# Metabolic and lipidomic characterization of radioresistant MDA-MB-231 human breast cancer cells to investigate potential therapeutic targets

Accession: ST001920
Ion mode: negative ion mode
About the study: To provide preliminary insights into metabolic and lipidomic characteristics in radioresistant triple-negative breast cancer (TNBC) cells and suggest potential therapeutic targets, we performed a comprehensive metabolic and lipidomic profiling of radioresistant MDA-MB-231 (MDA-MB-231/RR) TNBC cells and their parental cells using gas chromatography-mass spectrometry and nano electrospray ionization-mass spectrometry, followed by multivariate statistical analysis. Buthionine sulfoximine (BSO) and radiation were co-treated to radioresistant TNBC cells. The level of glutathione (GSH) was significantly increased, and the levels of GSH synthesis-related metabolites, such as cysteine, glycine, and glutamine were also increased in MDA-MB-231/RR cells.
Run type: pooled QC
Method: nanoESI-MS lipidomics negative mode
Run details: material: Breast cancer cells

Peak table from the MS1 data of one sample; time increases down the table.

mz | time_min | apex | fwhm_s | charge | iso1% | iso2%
1038.5 | 1.77 | 3.2e3 | 9 | - | - | -
834.8 | 1.77 | 3.2e3 | 9 | - | - | -
719.4 | 1.77 | 3.0e3 | 1 | - | - | -
750.7 | 1.77 | 2.8e3 | 1 | - | - | -
596.1 | 1.77 | 6.7e3 | 7 | - | - | -
590.2 | 1.77 | 4.7e3 | 10 | - | - | -
808.9 | 1.77 | 4.5e3 | 9 | - | - | -
581.3 | 1.77 | 3.7e3 | 11 | - | - | -
575.7 | 1.77 | 3.4e3 | 4 | - | - | -
835.6 | 1.77 | 6.0e3 | 8 | - | - | -
539.6 | 1.77 | 4.2e3 | 2 | - | - | -
598.3 | 1.77 | 3.8e3 | 4 | - | - | -
766.5 | 1.77 | 3.4e3 | 5 | - | - | -
783.7 | 1.77 | 3.2e3 | 2 | - | - | -
693.5 | 1.77 | 3.0e3 | 7 | - | - | -
783.9 | 1.78 | 4.2e3 | 7 | - | - | -
559.4 | 1.78 | 6.1e3 | 2 | - | - | -
607.4 | 1.78 | 4.4e3 | 5 | - | - | -
864.7 | 1.78 | 4.2e3 | 4 | - | - | -
1041.5 | 1.78 | 3.7e3 | 5 | 1 | 86 | -
591.1 | 1.78 | 3.5e3 | 5 | - | - | -
831.4 | 1.78 | 3.2e3 | 10 | - | - | -
626.2 | 1.78 | 3.1e3 | 9 | - | - | -
593.8 | 1.78 | 7.0e3 | 2 | - | - | -
785.3 | 1.78 | 6.8e3 | 1 | - | - | -
609.2 | 1.78 | 6.3e3 | 5 | - | - | -
718.6 | 1.78 | 5.7e3 | 3 | 1 | 71 | -
617.1 | 1.78 | 4.8e3 | 5 | - | - | -
1068.0 | 1.78 | 3.9e3 | 9 | - | - | -
836.5 | 1.78 | 3.8e3 | 5 | - | - | -
1014.5 | 1.78 | 3.3e3 | 4 | 1 | 76 | -
609.8 | 1.78 | 5.3e3 | 5 | - | - | -
758.0 | 1.78 | 4.5e3 | 2 | - | - | -
606.8 | 1.78 | 4.1e3 | 1 | - | - | -
631.0 | 1.78 | 3.7e3 | 9 | - | - | -
511.1 | 1.78 | 5.0e3 | 5 | - | - | -
592.3 | 1.78 | 4.8e3 | 5 | - | - | -
748.1 | 1.78 | 3.9e3 | 1 | - | - | -
640.0 | 1.78 | 3.2e3 | 12 | - | - | -
557.3 | 1.79 | 3.9e3 | 5 | - | - | -
552.2 | 1.79 | 3.4e3 | 4 | - | - | -
549.3 | 1.79 | 3.2e3 | 14 | - | - | -
886.6 | 1.79 | 6.6e3 | 3 | - | - | -
761.0 | 1.79 | 6.2e3 | 2 | - | - | -
1067.3 | 1.79 | 3.2e3 | 6 | - | - | -
581.8 | 1.79 | 3.1e3 | 2 | - | - | -
615.2 | 1.79 | 2.8e3 | 1 | - | - | -
807.2 | 1.79 | 4.9e3 | 1 | - | - | -
567.3 | 1.79 | 4.6e3 | 7 | - | - | -
836.7 | 1.79 | 4.1e3 | 3 | 1 | 67 | -
863.6 | 1.79 | 5.9e3 | 5 | - | - | -
761.9 | 1.79 | 4.8e3 | 1 | - | - | -
540.1 | 1.79 | 4.1e3 | 7 | - | - | -
556.6 | 1.79 | 4.0e3 | 6 | - | - | -
615.5 | 1.79 | 3.8e3 | 4 | - | - | -
630.9 | 1.79 | 3.2e3 | 1 | - | - | -
746.5 | 1.79 | 3.2e3 | 5 | - | - | -
1038.9 | 1.79 | 2.8e3 | 6 | - | - | -
804.3 | 1.79 | 2.8e3 | 6 | - | - | -
748.6 | 1.79 | 5.4e3 | 6 | 1 | 60 | -
836.4 | 1.79 | 4.6e3 | 5 | 1 | 60 | -
540.0 | 1.79 | 3.6e3 | 2 | - | - | -
888.6 | 1.79 | 3.5e3 | 4 | - | - | -
811.0 | 1.79 | 3.2e3 | 4 | 1 | 72 | -
1014.9 | 1.79 | 2.8e3 | 2 | - | - | -
835.7 | 1.80 | 4.9e3 | 2 | - | - | -
809.4 | 1.80 | 3.9e3 | 3 | - | - | -
633.0 | 1.80 | 3.6e3 | 9 | - | - | -
616.1 | 1.80 | 6.6e3 | 7 | - | - | -
578.1 | 1.80 | 6.2e3 | 8 | - | - | -
558.2 | 1.80 | 5.2e3 | 3 | - | - | -
576.2 | 1.80 | 3.8e3 | 9 | - | - | -
809.9 | 1.80 | 3.7e3 | 6 | - | - | -
552.4 | 1.80 | 3.2e3 | 2 | - | - | -
812.2 | 1.80 | 3.0e3 | 4 | - | - | -
1062.5 | 1.80 | 2.9e3 | 2 | - | - | -
586.2 | 1.80 | 7.2e3 | 1 | - | - | -
566.4 | 1.80 | 6.2e3 | 1 | - | - | -
718.8 | 1.80 | 3.6e3 | 1 | - | - | -
844.7 | 1.80 | 3.3e3 | 3 | - | - | -
597.9 | 1.80 | 3.1e3 | 7 | - | - | -
862.7 | 1.80 | 3.0e3 | 6 | - | - | -
591.5 | 1.80 | 2.8e3 | 2 | - | - | -
539.3 | 1.80 | 5.2e3 | 1 | - | - | -
774.2 | 1.80 | 3.0e3 | 6 | - | - | -
1069.5 | 1.80 | 3.0e3 | 3 | - | - | -
817.6 | 1.80 | 2.8e3 | 3 | - | - | -
558.7 | 1.80 | 6.6e3 | 5 | - | - | -
556.8 | 1.80 | 5.2e3 | 14 | - | - | -
758.2 | 1.80 | 5.2e3 | 6 | - | - | -
831.4 | 1.80 | 3.5e3 | 1 | - | - | -
618.0 | 1.80 | 3.2e3 | 6 | - | - | -
842.5 | 1.80 | 3.2e3 | 5 | - | - | -
568.2 | 1.81 | 6.9e3 | 5 | - | - | -
774.6 | 1.81 | 3.5e3 | 5 | - | - | -
719.7 | 1.81 | 3.4e3 | 2 | - | - | -
1061.7 | 1.81 | 2.9e3 | 5 | - | - | -
889.6 | 1.81 | 2.9e3 | 8 | 1 | 73 | -
588.1 | 1.81 | 5.7e3 | 10 | - | - | -
819.6 | 1.81 | 3.9e3 | 2 | 1 | 60 | -
